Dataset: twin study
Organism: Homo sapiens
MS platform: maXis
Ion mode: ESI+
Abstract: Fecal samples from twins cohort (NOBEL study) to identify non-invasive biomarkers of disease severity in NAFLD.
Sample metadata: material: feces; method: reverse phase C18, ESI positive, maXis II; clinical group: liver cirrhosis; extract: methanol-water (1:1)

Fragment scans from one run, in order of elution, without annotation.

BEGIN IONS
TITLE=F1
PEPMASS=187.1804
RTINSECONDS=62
83.043 8
85.065 7
85.085 7
86.093 14
114.999 13
118.986 9
125.096 13
128.950 8
136.079 12
138.053 8
144.982 9
170.149 7
181.042 11
187.181 100
END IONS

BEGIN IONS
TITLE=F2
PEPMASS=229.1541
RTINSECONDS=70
86.097 60
113.962 4
116.070 100
121.042 7
131.003 4
145.927 4
148.967 5
167.087 5
181.133 5
184.104 10
185.165 8
189.122 4
213.133 5
229.156 50
END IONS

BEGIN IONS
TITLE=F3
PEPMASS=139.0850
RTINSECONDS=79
88.016 8
94.070 10
96.070 10
97.027 4
111.091 14
121.079 11
130.030 9
135.009 7
139.086 100
END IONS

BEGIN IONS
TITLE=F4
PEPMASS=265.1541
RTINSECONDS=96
110.072 9
119.077 12
120.080 100
121.091 9
125.984 9
160.015 9
190.078 16
202.981 13
206.093 10
222.145 9
234.038 12
238.122 9
246.162 14
265.155 51
END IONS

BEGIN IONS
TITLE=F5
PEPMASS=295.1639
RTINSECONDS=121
101.058 6
128.045 5
136.074 100
142.036 7
147.040 8
161.060 5
165.162 6
249.123 6
249.157 6
261.110 5
273.098 6
281.183 5
293.185 6
295.166 62
END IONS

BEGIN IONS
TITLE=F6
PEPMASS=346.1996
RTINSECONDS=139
84.080 69
89.065 61
103.052 61
116.067 57
132.081 70
133.086 83
142.091 74
165.017 74
184.051 61
201.124 100
247.129 63
249.123 70
265.083 65
300.120 63
END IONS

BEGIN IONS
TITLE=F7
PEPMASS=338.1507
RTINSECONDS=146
120.079 1
143.117 2
159.090 1
171.116 1
205.080 1
219.091 3
220.105 2
221.107 2
265.096 17
266.105 8
267.104 2
293.094 6
294.097 1
338.151 100
END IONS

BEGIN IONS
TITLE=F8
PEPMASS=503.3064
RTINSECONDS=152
86.095 27
87.042 12
89.058 84
102.053 13
110.071 12
133.086 100
136.079 12
137.070 9
171.116 13
177.113 27
183.077 9
221.136 18
229.155 9
279.132 10
END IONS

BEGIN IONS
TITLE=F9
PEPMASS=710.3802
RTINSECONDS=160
86.095 32
120.079 71
219.148 43
247.144 100
248.143 21
261.157 19
360.230 65
361.232 17
457.236 54
457.733 21
507.292 19
508.310 16
530.776 16
710.385 22
END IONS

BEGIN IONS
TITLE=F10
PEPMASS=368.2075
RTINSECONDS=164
84.079 21
86.093 42
110.059 24
124.071 35
125.082 100
126.087 17
128.068 20
136.079 24
166.084 46
238.143 26
285.183 26
346.213 62
346.716 25
347.225 23
END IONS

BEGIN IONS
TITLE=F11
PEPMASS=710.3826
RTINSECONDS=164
86.095 44
120.078 84
121.080 30
159.092 33
219.149 55
247.146 100
261.161 50
360.229 82
361.227 30
429.155 33
457.238 97
457.742 56
531.267 36
531.781 33
END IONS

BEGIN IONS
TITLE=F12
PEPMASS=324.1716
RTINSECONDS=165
105.069 1
147.111 1
235.085 1
236.082 1
236.112 1
237.104 3
238.109 1
251.118 19
252.124 11
253.127 1
279.115 5
280.110 2
304.117 1
324.172 100
END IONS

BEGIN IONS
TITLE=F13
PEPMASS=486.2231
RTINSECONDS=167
108.044 7
110.068 7
122.057 7
124.075 10
138.090 30
164.068 5
168.064 11
182.079 10
289.117 8
345.143 41
346.144 9
349.139 100
350.140 9
484.299 23
END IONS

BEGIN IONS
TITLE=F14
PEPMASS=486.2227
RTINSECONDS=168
138.091 24
164.066 8
168.063 22
182.080 14
198.083 7
213.104 9
271.112 8
272.110 8
317.146 10
345.144 81
346.145 8
349.138 100
350.141 8
484.301 24
END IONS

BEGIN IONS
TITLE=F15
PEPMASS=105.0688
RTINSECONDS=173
77.041 4
79.054 15
103.056 10
105.069 100
END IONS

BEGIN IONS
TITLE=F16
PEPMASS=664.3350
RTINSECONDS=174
166.082 15
180.100 17
191.085 16
225.132 15
283.148 16
284.141 22
343.166 31
358.166 15
371.177 19
372.188 31
373.202 21
416.181 50
417.188 37
664.338 100
END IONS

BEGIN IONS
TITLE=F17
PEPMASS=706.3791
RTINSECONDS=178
148.074 12
166.086 23
225.121 11
284.137 14
325.155 11
343.165 51
344.170 20
357.165 11
358.173 12
413.234 10
414.234 12
458.232 19
459.230 10
706.377 100
END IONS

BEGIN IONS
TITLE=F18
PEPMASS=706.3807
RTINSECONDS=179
148.073 34
191.082 18
225.130 14
263.138 15
271.158 13
299.169 12
310.155 18
343.165 76
344.174 24
358.170 13
458.233 26
459.232 17
467.302 13
706.383 100
END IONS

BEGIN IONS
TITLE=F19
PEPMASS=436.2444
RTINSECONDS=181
129.072 9
132.095 9
136.072 39
142.022 10
164.071 100
182.080 67
211.042 9
230.055 11
254.150 9
276.837 13
283.137 11
310.125 11
382.263 12
391.195 11
END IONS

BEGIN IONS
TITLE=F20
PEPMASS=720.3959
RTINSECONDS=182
148.073 27
166.086 21
191.080 13
225.128 29
284.146 13
297.160 12
325.153 17
343.165 75
344.168 16
357.171 21
370.175 13
428.252 14
472.249 26
720.395 100
END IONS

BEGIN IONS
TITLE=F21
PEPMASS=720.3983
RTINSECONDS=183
148.073 9
150.090 6
166.083 5
225.131 5
284.137 5
298.155 6
325.155 5
343.166 23
344.170 7
357.169 8
428.256 7
472.245 8
473.252 6
720.399 100
END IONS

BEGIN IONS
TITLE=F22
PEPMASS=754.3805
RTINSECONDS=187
148.075 29
150.092 43
166.082 26
225.136 33
301.156 39
340.171 22
343.165 68
344.175 50
357.168 24
370.169 28
462.238 43
507.241 22
559.294 32
754.381 100
END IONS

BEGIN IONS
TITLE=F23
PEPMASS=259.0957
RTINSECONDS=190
93.070 9
100.114 7
121.064 100
122.066 14
123.042 7
137.044 7
137.060 18
149.039 11
149.059 45
165.055 7
165.078 7
175.120 9
182.062 6
226.061 17
END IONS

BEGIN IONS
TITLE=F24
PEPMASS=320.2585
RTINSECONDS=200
80.048 19
109.108 5
112.075 5
183.098 6
185.071 8
193.000 5
211.088 3
257.187 4
258.071 3
261.146 6
266.046 4
283.082 4
307.163 4
320.260 100
END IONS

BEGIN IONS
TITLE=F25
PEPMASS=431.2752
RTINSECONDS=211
107.085 11
137.093 8
147.113 8
212.030 9
234.123 10
252.938 12
299.234 8
306.148 8
326.175 7
355.261 11
357.153 7
386.164 18
429.235 10
431.274 100
END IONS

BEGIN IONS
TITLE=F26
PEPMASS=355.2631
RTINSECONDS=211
91.052 12
93.071 16
107.080 12
117.072 11
118.087 12
119.088 10
128.076 10
161.098 11
169.103 11
185.132 10
259.165 15
321.117 11
353.228 15
355.266 100
END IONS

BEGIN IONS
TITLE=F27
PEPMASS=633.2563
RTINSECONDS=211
211.081 11
211.124 15
212.135 10
225.103 21
239.117 16
255.113 24
271.144 19
283.105 12
284.115 13
299.140 66
300.146 16
301.158 25
327.133 10
633.257 100
END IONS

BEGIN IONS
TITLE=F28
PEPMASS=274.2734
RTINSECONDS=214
81.066 7
88.073 19
95.082 8
155.080 7
196.149 7
222.150 7
232.129 9
244.148 7
253.138 7
256.271 8
262.156 13
264.149 12
266.111 8
274.277 100
END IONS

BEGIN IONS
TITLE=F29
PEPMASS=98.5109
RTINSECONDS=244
86.007 15
87.004 13
90.943 12
96.010 100
97.006 9
END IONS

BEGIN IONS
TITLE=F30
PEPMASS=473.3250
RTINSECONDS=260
100.109 3
123.078 4
306.293 4
389.977 3
397.310 5
398.315 5
416.315 4
431.190 3
453.264 6
454.268 4
471.241 4
471.289 3
471.335 4
473.324 100
END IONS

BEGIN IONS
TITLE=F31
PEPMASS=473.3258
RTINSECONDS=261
160.122 9
203.068 8
206.046 5
231.209 8
232.098 6
247.162 6
284.060 8
360.139 7
367.183 6
396.134 8
414.876 6
471.272 6
471.311 8
473.325 100
END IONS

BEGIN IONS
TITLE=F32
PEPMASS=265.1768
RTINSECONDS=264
107.086 5
149.028 5
152.985 6
165.998 5
191.020 4
218.152 5
230.025 5
240.182 3
241.190 5
249.184 7
258.177 3
263.128 7
263.161 5
265.178 100
END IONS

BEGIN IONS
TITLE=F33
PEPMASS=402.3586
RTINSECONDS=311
95.085 3
283.220 2
283.264 100
284.269 15
285.269 2
402.359 77
END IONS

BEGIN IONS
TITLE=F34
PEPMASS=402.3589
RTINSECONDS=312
283.264 79
284.268 12
402.359 100
END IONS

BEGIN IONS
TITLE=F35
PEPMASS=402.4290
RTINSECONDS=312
81.083 3
107.103 2
135.139 4
149.158 3
163.178 3
195.173 3
283.314 91
284.318 15
285.319 2
323.333 7
341.345 4
359.358 17
360.361 4
402.429 100
END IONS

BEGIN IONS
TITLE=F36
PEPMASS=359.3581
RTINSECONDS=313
81.084 22
95.102 44
107.104 27
109.120 43
121.121 22
135.139 43
147.140 16
149.158 48
163.176 29
181.154 15
195.173 26
217.234 14
323.333 15
359.358 100
END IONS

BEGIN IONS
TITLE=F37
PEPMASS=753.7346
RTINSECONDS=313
95.101 4
121.121 4
135.139 9
149.158 8
163.176 6
177.193 4
195.172 6
209.190 4
249.228 6
263.246 5
323.330 6
341.344 13
359.357 100
360.360 26
END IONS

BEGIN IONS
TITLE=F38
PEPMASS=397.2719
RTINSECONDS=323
129.069 10
150.136 9
187.223 12
247.090 6
251.104 11
271.242 9
283.262 34
334.108 8
353.193 7
378.191 7
383.332 8
394.770 10
395.170 6
397.272 100
END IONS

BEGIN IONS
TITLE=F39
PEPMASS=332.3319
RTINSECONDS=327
91.052 54
149.057 10
151.157 9
153.076 11
239.157 32
240.265 39
241.271 8
280.212 5
287.832 8
296.189 12
298.182 17
298.891 11
332.334 100
END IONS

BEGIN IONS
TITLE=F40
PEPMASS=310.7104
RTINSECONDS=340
95.090 14
97.991 12
107.080 30
157.025 20
157.104 25
173.109 17
219.143 14
219.171 12
240.164 100
258.173 38
283.242 14
287.987 14
297.205 13
299.204 28
END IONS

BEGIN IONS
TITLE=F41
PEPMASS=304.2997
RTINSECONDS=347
80.047 23
81.047 1
85.100 1
96.043 1
98.102 1
109.098 1
127.080 1
144.082 1
165.963 1
193.876 1
261.194 2
266.250 1
304.301 100
END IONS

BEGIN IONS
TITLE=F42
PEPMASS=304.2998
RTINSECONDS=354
80.046 10
81.052 5
95.086 4
109.097 4
117.062 4
135.114 5
173.049 5
178.170 5
183.110 4
264.185 4
271.166 8
288.681 6
290.217 5
304.301 100
END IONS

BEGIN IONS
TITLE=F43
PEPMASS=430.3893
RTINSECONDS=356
165.092 2
311.295 53
312.297 11
313.298 2
430.390 100
END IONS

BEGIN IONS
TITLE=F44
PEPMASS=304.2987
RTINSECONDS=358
80.048 23
81.051 3
96.909 4
137.091 4
150.071 5
173.065 5
179.047 4
200.069 4
222.123 3
262.310 3
268.176 4
291.186 4
291.687 6
304.301 100
END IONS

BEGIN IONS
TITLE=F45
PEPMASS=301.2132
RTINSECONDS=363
80.049 100
167.048 48
239.007 52
248.879 48
END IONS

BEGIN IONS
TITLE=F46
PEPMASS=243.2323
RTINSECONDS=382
83.085 7
95.086 3
101.059 3
107.084 4
111.120 3
167.146 3
171.142 3
187.171 6
188.175 4
191.179 6
209.184 4
220.966 3
223.214 3
243.234 100
END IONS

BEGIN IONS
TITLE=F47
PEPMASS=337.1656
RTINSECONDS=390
130.994 22
153.023 19
155.000 18
177.025 25
187.004 25
189.004 19
190.006 23
191.001 23
193.055 20
211.017 22
213.040 24
225.040 23
335.164 33
337.166 100
END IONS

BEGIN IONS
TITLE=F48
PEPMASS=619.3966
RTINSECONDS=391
89.037 4
156.985 3
189.009 4
191.000 4
201.003 3
211.034 6
337.157 6
338.171 5
338.250 4
339.173 8
413.270 27
414.281 8
431.266 4
619.394 100
END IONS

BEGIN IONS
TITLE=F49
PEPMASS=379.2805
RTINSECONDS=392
121.105 8
160.989 6
174.990 3
181.026 6
225.042 10
236.940 5
243.045 9
292.121 8
336.167 5
337.207 5
379.283 100
END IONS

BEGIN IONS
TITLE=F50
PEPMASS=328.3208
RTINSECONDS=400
81.070 2
83.079 1
111.118 1
143.973 1
173.129 1
175.959 1
197.224 1
205.158 1
267.141 1
267.271 2
310.317 3
311.296 13
312.296 1
328.322 100
END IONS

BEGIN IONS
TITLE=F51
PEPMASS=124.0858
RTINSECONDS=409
83.062 6
106.014 10
107.010 11
124.086 100
END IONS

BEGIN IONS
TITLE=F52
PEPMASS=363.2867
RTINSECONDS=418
132.998 2
177.145 3
181.081 2
184.881 2
193.074 3
204.089 2
237.101 2
241.040 2
321.197 3
332.695 2
354.340 2
356.104 2
361.237 4
363.289 100
END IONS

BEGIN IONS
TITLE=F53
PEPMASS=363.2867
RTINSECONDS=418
111.116 5
134.057 3
164.932 4
168.026 4
174.902 3
293.805 4
328.146 2
361.286 4
363.287 100
END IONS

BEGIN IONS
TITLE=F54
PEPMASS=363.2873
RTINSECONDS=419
111.110 9
123.012 8
139.974 9
227.091 5
253.104 5
307.079 9
340.227 4
363.286 100
END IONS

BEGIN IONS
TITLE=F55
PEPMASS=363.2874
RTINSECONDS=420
105.033 6
286.072 5
351.160 4
359.344 4
363.283 100
END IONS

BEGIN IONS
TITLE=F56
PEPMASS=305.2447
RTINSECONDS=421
95.082 2
135.090 3
137.065 4
204.125 4
248.886 6
256.868 7
289.104 2
305.246 100
END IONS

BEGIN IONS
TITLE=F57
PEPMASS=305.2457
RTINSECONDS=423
80.047 13
102.064 9
121.120 12
173.141 8
183.097 16
202.860 6
205.051 10
207.118 10
222.054 9
241.938 13
264.048 10
302.318 5
303.159 8
305.246 100
END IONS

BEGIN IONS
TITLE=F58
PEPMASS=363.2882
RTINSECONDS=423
80.942 7
104.988 4
149.021 4
184.886 8
221.227 5
237.047 6
239.040 3
309.330 9
329.105 5
339.215 4
348.215 4
350.129 5
363.287 100
END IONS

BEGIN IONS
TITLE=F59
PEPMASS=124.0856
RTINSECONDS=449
83.058 7
116.961 4
124.087 100
END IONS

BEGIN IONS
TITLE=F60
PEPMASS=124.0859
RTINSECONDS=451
124.036 31
124.086 100
END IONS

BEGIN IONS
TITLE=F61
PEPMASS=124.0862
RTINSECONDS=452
83.059 10
124.086 100
END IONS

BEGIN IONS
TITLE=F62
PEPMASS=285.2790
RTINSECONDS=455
85.099 9
95.086 16
127.038 10
163.147 13
167.142 12
187.165 11
195.177 10
201.181 16
205.127 10
225.116 7
227.195 7
249.849 11
268.272 13
285.281 100
END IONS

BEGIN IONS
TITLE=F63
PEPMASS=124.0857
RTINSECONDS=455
83.060 22
112.950 9
124.085 100
END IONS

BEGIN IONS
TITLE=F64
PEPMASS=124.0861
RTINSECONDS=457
95.085 6
124.086 100
END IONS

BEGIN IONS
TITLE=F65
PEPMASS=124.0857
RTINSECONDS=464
84.063 7
107.057 10
115.962 5
124.087 100
END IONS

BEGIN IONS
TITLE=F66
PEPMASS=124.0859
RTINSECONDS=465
83.057 15
124.085 100
END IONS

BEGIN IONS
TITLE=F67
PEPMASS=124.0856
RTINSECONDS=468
83.062 18
124.087 100
END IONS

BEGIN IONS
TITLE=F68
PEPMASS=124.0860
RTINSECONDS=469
107.057 6
124.087 100
END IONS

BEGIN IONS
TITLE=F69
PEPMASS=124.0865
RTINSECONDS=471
123.091 11
124.034 21
124.086 100
END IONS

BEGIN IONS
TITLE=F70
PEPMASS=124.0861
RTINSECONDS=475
83.063 7
124.086 100
END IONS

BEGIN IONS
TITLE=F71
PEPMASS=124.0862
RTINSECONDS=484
83.059 13
124.087 100
END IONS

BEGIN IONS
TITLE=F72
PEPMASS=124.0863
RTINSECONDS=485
83.060 7
124.086 100
END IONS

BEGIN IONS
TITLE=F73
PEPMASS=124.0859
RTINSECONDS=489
83.060 5
124.085 100
END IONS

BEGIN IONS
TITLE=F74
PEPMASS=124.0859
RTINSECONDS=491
123.093 6
123.960 4
124.035 11
124.087 100
END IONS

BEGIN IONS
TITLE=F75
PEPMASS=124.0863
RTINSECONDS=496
83.061 4
124.086 100
END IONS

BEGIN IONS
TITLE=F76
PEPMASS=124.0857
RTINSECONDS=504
83.060 6
107.058 4
113.033 3
115.966 5
124.086 100
END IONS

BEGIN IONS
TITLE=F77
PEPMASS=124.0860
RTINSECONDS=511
107.064 6
124.086 100
END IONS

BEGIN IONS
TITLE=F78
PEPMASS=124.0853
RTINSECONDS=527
83.060 7
107.058 5
124.085 100
END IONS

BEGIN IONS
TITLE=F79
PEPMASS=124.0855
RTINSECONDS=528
83.057 8
124.086 100
END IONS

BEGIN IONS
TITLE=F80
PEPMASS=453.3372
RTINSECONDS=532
187.037 100
188.041 9
453.338 93
END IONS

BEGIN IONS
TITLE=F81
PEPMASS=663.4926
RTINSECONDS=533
85.037 9
109.100 9
115.072 9
145.084 9
181.105 9
207.097 9
391.323 12
421.270 9
424.985 9
446.275 9
533.422 9
601.496 10
631.365 9
663.495 100
END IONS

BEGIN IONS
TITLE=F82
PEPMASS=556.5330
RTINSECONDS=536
81.070 4
83.087 4
94.074 4
252.270 10
253.274 4
268.259 4
269.271 5
270.280 26
288.290 7
520.517 10
538.525 100
539.526 37
540.542 4
556.535 68
END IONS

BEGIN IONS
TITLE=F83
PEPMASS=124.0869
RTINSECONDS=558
83.060 3
124.086 100
END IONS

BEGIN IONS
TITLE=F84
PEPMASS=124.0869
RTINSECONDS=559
83.063 5
124.087 100
END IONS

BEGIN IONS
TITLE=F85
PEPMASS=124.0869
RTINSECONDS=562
123.091 14
124.036 11
124.059 5
124.087 100
END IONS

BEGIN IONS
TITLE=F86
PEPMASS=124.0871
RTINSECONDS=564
106.070 5
124.087 100
END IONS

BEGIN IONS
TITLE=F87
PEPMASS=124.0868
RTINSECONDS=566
83.058 3
124.087 100
END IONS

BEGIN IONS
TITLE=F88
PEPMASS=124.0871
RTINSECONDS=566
83.060 4
124.087 100
END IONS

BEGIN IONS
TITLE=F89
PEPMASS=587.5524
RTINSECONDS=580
125.071 3
183.068 3
198.087 2
240.244 3
268.307 2
286.098 3
307.163 3
320.109 3
325.121 3
351.175 2
405.967 2
543.445 2
566.542 2
587.554 100
END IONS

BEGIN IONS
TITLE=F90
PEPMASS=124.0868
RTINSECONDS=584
115.964 3
124.087 100
END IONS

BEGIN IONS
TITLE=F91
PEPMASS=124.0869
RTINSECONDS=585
83.061 8
124.086 100
END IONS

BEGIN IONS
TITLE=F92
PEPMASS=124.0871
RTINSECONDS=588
82.937 5
83.060 11
84.043 4
124.088 100
END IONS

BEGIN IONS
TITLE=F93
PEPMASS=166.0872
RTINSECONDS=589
82.025 7
103.055 5
106.880 4
120.082 100
121.083 19
124.069 4
124.089 5
131.048 11
149.058 5
151.013 10
166.085 31
END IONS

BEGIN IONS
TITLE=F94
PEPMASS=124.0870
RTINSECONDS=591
83.064 2
124.087 100
END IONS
